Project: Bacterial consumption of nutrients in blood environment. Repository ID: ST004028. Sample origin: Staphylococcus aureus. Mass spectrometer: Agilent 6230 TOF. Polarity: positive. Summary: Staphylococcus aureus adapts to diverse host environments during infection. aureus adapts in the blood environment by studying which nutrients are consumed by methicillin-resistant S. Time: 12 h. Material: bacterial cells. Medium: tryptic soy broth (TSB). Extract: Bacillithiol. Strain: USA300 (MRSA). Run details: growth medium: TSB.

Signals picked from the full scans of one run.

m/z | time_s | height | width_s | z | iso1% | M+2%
482.279 | 602 | 5.5e3 | 44 | - | - | -
132.138 | 603 | 4.3e4 | 77 | - | - | -
415.049 | 603 | 2.3e4 | 63 | - | - | -
881.371 | 603 | 1.8e4 | 76 | - | - | -
471.113 | 603 | 1.1e4 | 61 | - | - | -
143.069 | 603 | 1.1e4 | 69 | - | - | -
341.271 | 603 | 9.4e3 | 62 | - | - | -
365.194 | 603 | 6.3e3 | 34 | - | - | -
329.293 | 603 | 5.9e3 | 20 | - | - | -
217.111 | 604 | 2.1e4 | 66 | - | - | -
713.094 | 604 | 1.0e4 | 85 | - | - | -
264.114 | 604 | 8.4e3 | 26 | - | - | -
465.259 | 604 | 7.7e3 | 64 | - | - | -
497.236 | 604 | 6.8e3 | 67 | - | - | -
214.115 | 604 | 6.4e3 | 12 | - | - | -
146.982 | 604 | 5.6e3 | 135 | - | - | -
265.184 | 605 | 1.5e4 | 33 | - | - | -
242.150 | 605 | 8.5e3 | 5 | - | - | -
310.208 | 605 | 8.0e3 | 73 | - | - | -
206.069 | 605 | 7.9e3 | 71 | - | - | -
215.132 | 605 | 6.7e3 | 40 | - | - | -
587.554 | 605 | 6.2e3 | 45 | - | - | -
481.276 | 605 | 5.8e3 | 57 | - | - | -
298.216 | 605 | 5.6e3 | 8 | - | - | -
90.091 | 606 | 3.6e4 | 41 | - | - | -
194.122 | 606 | 3.3e4 | 67 | - | - | -
173.079 | 606 | 2.3e4 | 58 | - | - | -
767.158 | 606 | 1.5e4 | 79 | 1 | 42 | -
417.047 | 606 | 1.5e4 | 64 | - | - | -
498.270 | 606 | 1.5e4 | 13 | - | - | -
447.179 | 606 | 9.7e3 | 47 | - | - | -
370.226 | 606 | 8.4e3 | 72 | - | - | -
397.174 | 606 | 8.3e3 | 7 | - | - | -
538.400 | 606 | 8.1e3 | 43 | - | - | -
522.316 | 606 | 6.1e3 | 19 | - | - | -
409.194 | 606 | 5.7e3 | 35 | - | - | -
399.315 | 607 | 3.4e4 | 75 | - | - | -
705.273 | 607 | 7.9e3 | 66 | - | - | -
586.278 | 607 | 6.5e3 | 78 | - | - | -
344.229 | 607 | 6.3e3 | 26 | - | - | -
726.464 | 607 | 6.2e3 | 36 | - | - | -
553.372 | 607 | 5.7e3 | 21 | - | - | -
837.346 | 608 | 2.2e4 | 74 | - | - | -
128.107 | 608 | 1.4e4 | 153 | - | - | -
430.169 | 608 | 1.3e4 | 47 | - | - | -
358.988 | 608 | 1.2e4 | 69 | - | - | -
750.302 | 608 | 8.5e3 | 71 | - | - | -
1090.424 | 608 | 6.0e3 | 75 | - | - | -
226.158 | 609 | 2.2e4 | 14 | - | - | -
185.119 | 609 | 1.5e4 | 72 | - | - | -
769.156 | 609 | 1.2e4 | 82 | 1 | 43 | 36
343.234 | 609 | 1.2e4 | 10 | - | - | -
69.044 | 609 | 9.3e3 | 69 | - | - | -
115.087 | 609 | 8.8e3 | 60 | - | - | -
310.158 | 609 | 8.2e3 | 10 | - | - | -
451.225 | 609 | 8.0e3 | 20 | - | - | -
273.167 | 609 | 7.6e3 | 4 | - | - | -
769.307 | 609 | 7.2e3 | 48 | - | - | -
400.992 | 609 | 6.8e3 | 116 | - | - | -
266.183 | 610 | 1.8e4 | 6 | - | - | -
412.153 | 610 | 1.6e4 | 48 | - | - | -
794.325 | 610 | 1.1e4 | 73 | - | - | -
882.377 | 610 | 1.0e4 | 75 | - | - | -
399.203 | 610 | 8.7e3 | 70 | - | - | -
431.176 | 610 | 7.9e3 | 46 | - | - | -
926.402 | 610 | 7.3e3 | 87 | - | - | -
479.247 | 610 | 6.6e3 | 13 | - | - | -
216.928 | 610 | 5.9e3 | 108 | - | - | -
244.207 | 611 | 1.9e4 | 12 | - | - | -
1001.370 | 611 | 1.0e4 | 71 | 1 | 65 | -
318.241 | 611 | 7.7e3 | 24 | - | - | -
407.338 | 611 | 7.2e3 | 43 | - | - | -
403.209 | 611 | 7.1e3 | 61 | - | - | -
339.212 | 611 | 6.8e3 | 62 | - | - | -
356.291 | 611 | 6.5e3 | 59 | - | - | -
377.208 | 611 | 6.0e3 | 22 | - | - | -
559.523 | 612 | 2.3e4 | 48 | 1 | 49 | -
249.141 | 612 | 1.1e4 | 11 | - | - | -
849.718 | 612 | 8.0e3 | 11 | 1 | 73 | -
473.110 | 612 | 7.2e3 | 61 | - | - | -
379.179 | 613 | 3.6e4 | 12 | 1 | 23 | -
232.137 | 613 | 1.2e4 | 10 | - | - | -
957.346 | 613 | 8.0e3 | 68 | - | - | -
394.248 | 613 | 7.2e3 | 79 | - | - | -
316.229 | 613 | 6.1e3 | 41 | - | - | -
542.257 | 613 | 5.7e3 | 68 | - | - | -
188.142 | 613 | 5.5e3 | 11 | - | - | -
406.336 | 614 | 2.5e4 | 44 | - | - | -
254.123 | 614 | 1.1e4 | 8 | - | - | -
113.107 | 614 | 9.5e3 | 52 | - | - | -
192.129 | 614 | 7.1e3 | 34 | - | - | -
685.436 | 614 | 6.3e3 | 33 | - | - | -
451.218 | 614 | 6.0e3 | 15 | - | - | -
277.206 | 614 | 5.8e3 | 10 | - | - | -
537.400 | 615 | 2.2e4 | 37 | - | - | -
457.210 | 615 | 1.4e4 | 14 | - | - | -
267.185 | 615 | 1.2e4 | 12 | - | - | -
925.398 | 615 | 1.2e4 | 82 | - | - | -
436.216 | 615 | 8.0e3 | 54 | - | - | -
209.117 | 615 | 7.3e3 | 9 | - | - | -
718.352 | 615 | 6.2e3 | 82 | - | - | -
393.300 | 615 | 6.1e3 | 34 | - | - | -
170.156 | 615 | 5.9e3 | 112 | - | - | -
416.052 | 615 | 5.5e3 | 29 | - | - | -
273.172 | 616 | 7.6e3 | 16 | - | - | -
769.623 | 616 | 7.6e3 | 11 | 1 | 63 | -
747.642 | 617 | 3.1e4 | 13 | 1 | 58 | 20
588.415 | 617 | 1.3e4 | 15 | 2 | 69 | -
389.143 | 617 | 9.6e3 | 45 | - | - | -
356.107 | 617 | 8.7e3 | 12 | - | - | -
229.146 | 617 | 7.9e3 | 54 | - | - | -
182.018 | 617 | 6.7e3 | 145 | - | - | -
419.049 | 617 | 6.4e3 | 69 | - | - | -
458.225 | 617 | 6.2e3 | 13 | - | - | -
342.128 | 617 | 5.8e3 | 6 | - | - | -
80.948 | 618 | 2.8e4 | 145 | - | - | -
435.207 | 618 | 2.4e4 | 54 | - | - | -
823.315 | 618 | 1.8e4 | 49 | 1 | 48 | -
138.991 | 618 | 8.3e3 | 146 | - | - | -
738.637 | 618 | 8.0e3 | 12 | 1 | 53 | -
580.319 | 618 | 7.0e3 | 144 | - | - | -
589.424 | 618 | 6.0e3 | 11 | - | - | -
578.393 | 618 | 5.9e3 | 51 | - | - | -
458.950 | 618 | 5.7e3 | 74 | - | - | -
248.178 | 619 | 1.6e4 | 49 | - | - | -
507.226 | 619 | 1.2e4 | 58 | - | - | -
403.025 | 619 | 6.9e3 | 136 | - | - | -
479.239 | 619 | 6.2e3 | 14 | - | - | -
743.479 | 619 | 5.5e3 | 35 | - | - | -
356.197 | 620 | 4.1e4 | 12 | 1 | 19 | -
384.158 | 620 | 3.8e4 | 107 | 1 | 22 | -
385.299 | 620 | 1.4e4 | 72 | - | - | -
255.096 | 620 | 1.4e4 | 7 | - | - | -
429.325 | 620 | 1.2e4 | 105 | - | - | -
212.143 | 620 | 8.7e3 | 33 | - | - | -
729.576 | 620 | 8.3e3 | 11 | - | - | -
929.713 | 620 | 6.7e3 | 7 | - | - | -
225.102 | 621 | 2.7e4 | 12 | - | - | -
545.514 | 621 | 2.4e4 | 18 | 1 | 52 | -
453.217 | 621 | 1.7e4 | 70 | - | - | -
429.170 | 621 | 1.2e4 | 53 | - | - | -
144.137 | 621 | 9.7e3 | 22 | - | - | -
220.149 | 621 | 8.3e3 | 21 | - | - | -
441.221 | 621 | 8.3e3 | 17 | - | - | -
531.391 | 621 | 7.7e3 | 114 | - | - | -
322.194 | 621 | 7.5e3 | 40 | - | - | -
319.243 | 621 | 6.1e3 | 17 | - | - | -
440.209 | 622 | 2.8e4 | 12 | - | - | -
452.231 | 622 | 1.7e4 | 9 | - | - | -
398.995 | 622 | 1.0e4 | 128 | - | - | -
197.036 | 622 | 7.1e3 | 144 | - | - | -
455.233 | 622 | 7.0e3 | 8 | - | - | -
226.148 | 622 | 6.3e3 | 5 | - | - | -
455.173 | 622 | 5.6e3 | 5 | - | - | -
781.655 | 623 | 6.6e3 | 8 | - | - | -
697.610 | 623 | 5.6e3 | 9 | - | - | -
645.537 | 624 | 2.3e4 | 11 | 1 | 44 | -
740.633 | 624 | 1.8e4 | 8 | 1 | 58 | -
762.614 | 624 | 1.6e4 | 9 | 1 | 54 | -
679.581 | 624 | 1.4e4 | 10 | 1 | 59 | -
163.004 | 624 | 1.4e4 | 144 | - | - | -
352.169 | 624 | 1.1e4 | 9 | - | - | -
82.945 | 624 | 9.8e3 | 145 | - | - | -
180.020 | 625 | 1.9e4 | 146 | - | - | -
230.150 | 625 | 9.9e3 | 15 | - | - | -
697.525 | 625 | 8.3e3 | 9 | 1 | 56 | -
395.176 | 625 | 7.9e3 | 11 | - | - | -
719.509 | 625 | 6.1e3 | 8 | - | - | -
377.012 | 626 | 1.3e4 | 129 | - | - | -
479.213 | 627 | 7.1e3 | 68 | - | - | -
135.118 | 628 | 8.8e3 | 40 | - | - | -
969.423 | 628 | 8.5e3 | 79 | - | - | -
378.199 | 628 | 5.9e3 | 13 | - | - | -
379.009 | 629 | 9.5e3 | 113 | - | - | -
425.008 | 629 | 5.8e3 | 118 | - | - | -
477.452 | 632 | 3.4e4 | 11 | 1 | 41 | -
342.213 | 632 | 2.4e4 | 30 | 1 | 19 | -
619.142 | 633 | 5.6e3 | 84 | - | - | -
253.219 | 640 | 1.1e4 | 10 | - | - | -
364.196 | 640 | 6.1e3 | 14 | - | - | -
135.119 | 641 | 8.2e3 | 15 | - | - | -
295.217 | 641 | 6.4e3 | 30 | - | - | -
270.209 | 642 | 3.0e4 | 17 | 1 | 16 | -
247.181 | 642 | 1.1e4 | 7 | - | - | -
250.217 | 647 | 9.7e3 | 23 | - | - | -
520.349 | 648 | 6.1e3 | 36 | - | - | -
362.305 | 650 | 7.9e3 | 6 | 2 | 49 | -
136.128 | 650 | 7.5e3 | 104 | - | - | -
332.191 | 651 | 8.9e3 | 7 | - | - | -
381.044 | 652 | 1.1e4 | 128 | - | - | -
560.086 | 652 | 9.2e3 | 41 | - | - | -
369.195 | 653 | 9.4e3 | 10 | - | - | -
196.145 | 653 | 7.6e3 | 9 | - | - | -
377.165 | 654 | 3.1e4 | 5 | - | - | -
310.208 | 654 | 8.4e3 | 32 | - | - | -
282.124 | 655 | 2.5e4 | 5 | - | - | -
508.254 | 655 | 1.7e4 | 6 | 1 | 40 | -
121.975 | 655 | 1.2e4 | 146 | - | - | -
440.427 | 655 | 1.0e4 | 5 | - | - | -
487.427 | 655 | 7.7e3 | 5 | - | - | -
400.317 | 655 | 6.3e3 | 56 | - | - | -
147.074 | 656 | 3.3e4 | 141 | - | - | -
393.211 | 656 | 9.9e3 | 9 | - | - | -
296.142 | 656 | 9.5e3 | 4 | - | - | -
399.204 | 656 | 7.4e3 | 6 | - | - | -
177.144 | 657 | 2.8e4 | 32 | - | - | -
257.156 | 657 | 2.0e4 | 16 | 1 | 19 | -
284.168 | 657 | 1.6e4 | 4 | - | - | -
298.121 | 657 | 1.6e4 | 5 | - | - | -
423.210 | 657 | 1.1e4 | 4 | - | - | -
208.112 | 657 | 1.0e4 | 5 | - | - | -
830.676 | 657 | 8.6e3 | 14 | 1 | 57 | -
515.448 | 657 | 6.7e3 | 5 | - | - | -
253.158 | 658 | 4.6e4 | 6 | 1 | 21 | -
399.401 | 658 | 3.3e4 | 5 | 1 | 25 | -
156.046 | 658 | 2.9e4 | 28 | - | - | -
691.617 | 658 | 2.3e4 | 21 | 1 | 53 | 14
448.198 | 658 | 2.3e4 | 8 | 1 | 27 | -
723.591 | 658 | 1.9e4 | 6 | 1 | 46 | -
178.130 | 658 | 9.8e3 | 42 | - | - | -
574.101 | 658 | 7.8e3 | 41 | - | - | -
312.118 | 658 | 7.0e3 | 14 | - | - | -
713.599 | 659 | 1.6e4 | 23 | 1 | 53 | -
228.142 | 659 | 7.6e3 | 59 | - | - | -
596.083 | 659 | 6.6e3 | 37 | - | - | -
623.555 | 659 | 6.3e3 | 20 | 1 | 57 | -
329.283 | 659 | 6.2e3 | 4 | - | - | -
217.110 | 660 | 1.9e4 | 59 | - | - | -
245.064 | 660 | 1.3e4 | 6 | - | - | -
461.184 | 660 | 1.1e4 | 6 | - | - | -
284.081 | 661 | 2.8e4 | 7 | 1 | 19 | -
210.118 | 661 | 1.5e4 | 57 | - | - | -
385.185 | 661 | 1.5e4 | 6 | - | - | -
307.179 | 661 | 1.2e4 | 11 | - | - | -
188.143 | 661 | 9.7e3 | 7 | - | - | -
579.299 | 661 | 7.8e3 | 7 | - | - | -
465.256 | 661 | 6.2e3 | 28 | - | - | -
480.225 | 662 | 4.8e4 | 6 | - | - | -
90.091 | 662 | 3.0e4 | 100 | - | - | -
481.236 | 662 | 1.2e4 | 5 | - | - | -
256.053 | 662 | 7.8e3 | 45 | - | - | -
312.231 | 662 | 7.0e3 | 12 | - | - | -
341.271 | 662 | 5.8e3 | 53 | - | - | -
306.233 | 662 | 5.6e3 | 5 | - | - | -
156.116 | 663 | 1.7e4 | 8 | - | - | -
185.120 | 663 | 1.4e4 | 65 | - | - | -
230.148 | 663 | 1.4e4 | 25 | - | - | -
158.967 | 663 | 1.4e4 | 69 | - | - | -
281.170 | 663 | 9.3e3 | 6 | - | - | -
336.199 | 663 | 8.9e3 | 11 | - | - | -
142.097 | 663 | 8.0e3 | 26 | - | - | -
439.235 | 663 | 7.8e3 | 8 | - | - | -
353.161 | 664 | 4.7e4 | 7 | - | - | -
282.125 | 664 | 3.3e4 | 7 | - | - | -
216.176 | 664 | 2.4e4 | 8 | - | - | -
355.288 | 664 | 1.3e4 | 92 | - | - | -
199.129 | 664 | 1.2e4 | 26 | - | - | -
369.251 | 664 | 1.1e4 | 49 | - | - | -
393.215 | 664 | 8.2e3 | 44 | - | - | -
429.173 | 664 | 7.7e3 | 23 | - | - | -
399.200 | 664 | 7.4e3 | 8 | - | - | -
582.068 | 664 | 7.4e3 | 42 | - | - | -
342.126 | 664 | 5.7e3 | 13 | - | - | -
395.175 | 665 | 3.3e4 | 9 | 1 | 17 | -
173.079 | 665 | 2.1e4 | 55 | - | - | -
435.207 | 665 | 1.9e4 | 24 | - | - | -
237.097 | 665 | 1.7e4 | 5 | - | - | -
86.060 | 665 | 1.2e4 | 43 | - | - | -
238.157 | 665 | 9.4e3 | 11 | - | - | -
193.100 | 665 | 9.4e3 | 147 | - | - | -
421.241 | 665 | 8.4e3 | 100 | - | - | -
69.042 | 665 | 8.3e3 | 104 | - | - | -
396.189 | 665 | 6.2e3 | 8 | - | - | -
496.252 | 666 | 1.3e4 | 6 | - | - | -
184.098 | 666 | 6.1e3 | 15 | - | - | -
388.259 | 666 | 5.8e3 | 19 | - | - | -
371.125 | 667 | 1.5e4 | 54 | - | - | -
151.085 | 667 | 1.4e4 | 70 | - | - | -
279.151 | 667 | 1.3e4 | 8 | - | - | -
387.256 | 667 | 1.1e4 | 5 | - | - | -
321.149 | 667 | 1.0e4 | 19 | - | - | -
378.194 | 667 | 7.7e3 | 31 | - | - | -
431.177 | 667 | 6.5e3 | 19 | - | - | -
217.011 | 667 | 5.7e3 | 63 | - | - | -
497.247 | 667 | 5.6e3 | 9 | - | - | -
486.397 | 668 | 2.0e4 | 6 | - | - | -
717.320 | 668 | 9.8e3 | 8 | - | - | -
322.192 | 668 | 9.6e3 | 17 | - | - | -
323.183 | 668 | 8.1e3 | 15 | - | - | -
447.181 | 668 | 8.0e3 | 51 | - | - | -
136.126 | 668 | 6.1e3 | 9 | - | - | -
400.163 | 668 | 6.0e3 | 33 | - | - | -
436.217 | 668 | 5.6e3 | 23 | - | - | -
355.141 | 669 | 1.5e4 | 6 | - | - | -
803.234 | 669 | 1.1e4 | 40 | 1 | 38 | -
291.141 | 669 | 8.8e3 | 4 | - | - | -
411.209 | 669 | 8.0e3 | 13 | - | - | -
288.197 | 669 | 7.2e3 | 7 | - | - | -
206.069 | 669 | 6.4e3 | 44 | - | - | -
467.352 | 670 | 3.4e4 | 6 | 1 | 29 | -
150.131 | 670 | 3.3e4 | 88 | - | - | -
424.199 | 670 | 1.2e4 | 6 | - | - | -
411.203 | 670 | 9.0e3 | 10 | - | - | -
389.269 | 670 | 8.4e3 | 8 | - | - | -
584.432 | 670 | 8.2e3 | 4 | - | - | -
777.452 | 670 | 7.9e3 | 8 | - | - | -
365.189 | 670 | 6.0e3 | 16 | - | - | -
578.392 | 670 | 5.9e3 | 14 | - | - | -
445.370 | 671 | 4.4e4 | 5 | 1 | 27 | -
196.147 | 671 | 1.7e4 | 9 | - | - | -
278.217 | 671 | 1.6e4 | 139 | - | - | -
470.376 | 671 | 1.1e4 | 7 | - | - | -
492.356 | 671 | 1.1e4 | 4 | - | - | -
322.184 | 671 | 9.0e3 | 5 | - | - | -
520.350 | 671 | 5.9e3 | 6 | - | - | -
473.348 | 672 | 5.0e4 | 7 | 2 | 55 | -
484.335 | 672 | 2.8e4 | 6 | 2 | 50 | -
86.095 | 672 | 1.1e4 | 22 | - | - | -
945.672 | 672 | 8.7e3 | 5 | - | - | -
495.329 | 672 | 8.1e3 | 5 | - | - | -
923.689 | 672 | 7.1e3 | 5 | - | - | -
324.195 | 673 | 1.5e4 | 12 | - | - | -
61.052 | 673 | 1.3e4 | 131 | - | - | -
281.173 | 673 | 7.3e3 | 11 | - | - | -
403.209 | 673 | 7.0e3 | 52 | - | - | -
226.957 | 673 | 6.2e3 | 64 | - | - | -
452.224 | 673 | 5.8e3 | 8 | - | - | -
431.355 | 673 | 5.7e3 | 4 | - | - | -
184.148 | 674 | 3.8e4 | 10 | - | - | -
277.173 | 674 | 2.1e4 | 10 | - | - | -
253.136 | 674 | 1.5e4 | 9 | - | - | -
191.053 | 674 | 7.2e3 | 56 | - | - | -
425.187 | 674 | 7.1e3 | 5 | - | - | -
264.108 | 675 | 3.7e4 | 6 | - | - | -
430.168 | 675 | 9.8e3 | 54 | - | - | -
350.194 | 675 | 7.8e3 | 13 | - | - | -
315.307 | 676 | 2.6e4 | 4 | - | - | -
305.164 | 676 | 2.2e4 | 131 | - | - | -
252.173 | 676 | 1.6e4 | 7 | - | - | -
625.446 | 676 | 1.4e4 | 8 | 1 | 42 | -
412.153 | 676 | 1.0e4 | 55 | - | - | -
396.168 | 677 | 3.9e4 | 5 | - | - | -
191.106 | 677 | 2.0e4 | 5 | - | - | -
413.163 | 677 | 9.2e3 | 9 | - | - | -
399.249 | 677 | 7.0e3 | 5 | - | - | -
351.202 | 677 | 6.2e3 | 8 | - | - | -
879.445 | 678 | 1.1e4 | 7 | 1 | 39 | -
159.590 | 679 | 1.4e4 | 5 | - | - | -
1067.445 | 679 | 1.3e4 | 6 | - | - | -
889.377 | 679 | 1.1e4 | 5 | - | - | -
624.339 | 679 | 8.8e3 | 50 | 1 | 49 | -
367.178 | 680 | 4.6e4 | 6 | - | - | -
170.132 | 680 | 3.7e4 | 8 | - | - | -
413.271 | 680 | 1.5e4 | 7 | - | - | -
679.320 | 680 | 1.3e4 | 8 | 1 | 40 | -
739.337 | 680 | 1.2e4 | 5 | - | - | -
507.225 | 680 | 9.9e3 | 95 | - | - | -
285.081 | 680 | 6.8e3 | 35 | - | - | -
437.251 | 680 | 5.8e3 | 19 | - | - | -
468.225 | 681 | 2.7e4 | 5 | 1 | 24 | -
266.168 | 681 | 1.9e4 | 7 | - | - | -
251.122 | 681 | 1.2e4 | 10 | - | - | -
810.373 | 681 | 8.0e3 | 6 | - | - | -
267.156 | 682 | 1.9e4 | 5 | - | - | -
448.259 | 682 | 1.0e4 | 42 | - | - | -
321.149 | 682 | 1.0e4 | 28 | - | - | -
293.179 | 682 | 7.5e3 | 29 | - | - | -
393.311 | 682 | 6.7e3 | 4 | - | - | -
454.212 | 683 | 1.4e4 | 5 | - | - | -
299.052 | 683 | 8.9e3 | 44 | - | - | -
695.319 | 683 | 8.1e3 | 4 | - | - | -
708.083 | 683 | 5.9e3 | 15 | - | - | -
664.120 | 684 | 1.7e4 | 15 | 1 | 32 | -
438.219 | 684 | 9.3e3 | 4 | - | - | -
509.253 | 684 | 9.0e3 | 9 | - | - | -
322.189 | 685 | 1.3e4 | 18 | - | - | -
722.325 | 685 | 6.0e3 | 4 | - | - | -
318.245 | 685 | 5.9e3 | 15 | - | - | -
766.352 | 685 | 5.5e3 | 4 | - | - | -
322.112 | 686 | 1.9e4 | 7 | - | - | -
686.101 | 686 | 1.1e4 | 15 | - | - | -
219.141 | 686 | 8.8e3 | 4 | - | - | -
867.396 | 686 | 6.7e3 | 12 | - | - | -
332.569 | 686 | 5.8e3 | 12 | - | - | -
166.135 | 687 | 2.5e4 | 13 | - | - | -
186.162 | 687 | 1.3e4 | 8 | - | - | -
580.305 | 687 | 1.0e4 | 6 | - | - | -
243.142 | 687 | 6.1e3 | 9 | - | - | -
310.201 | 688 | 1.2e4 | 6 | - | - | -
295.214 | 688 | 8.2e3 | 62 | - | - | -
402.211 | 688 | 6.4e3 | 5 | - | - | -
543.157 | 689 | 3.3e4 | 45 | 1 | 23 | 15
288.198 | 689 | 2.9e4 | 5 | - | - | -
99.041 | 689 | 1.1e4 | 64 | - | - | -
208.149 | 689 | 6.6e3 | 8 | - | - | -
110.058 | 690 | 3.4e4 | 131 | - | - | -
205.121 | 690 | 3.0e4 | 5 | - | - | -
265.133 | 690 | 2.0e4 | 7 | - | - | -
125.105 | 690 | 1.4e4 | 6 | - | - | -
285.084 | 690 | 7.2e3 | 16 | - | - | -
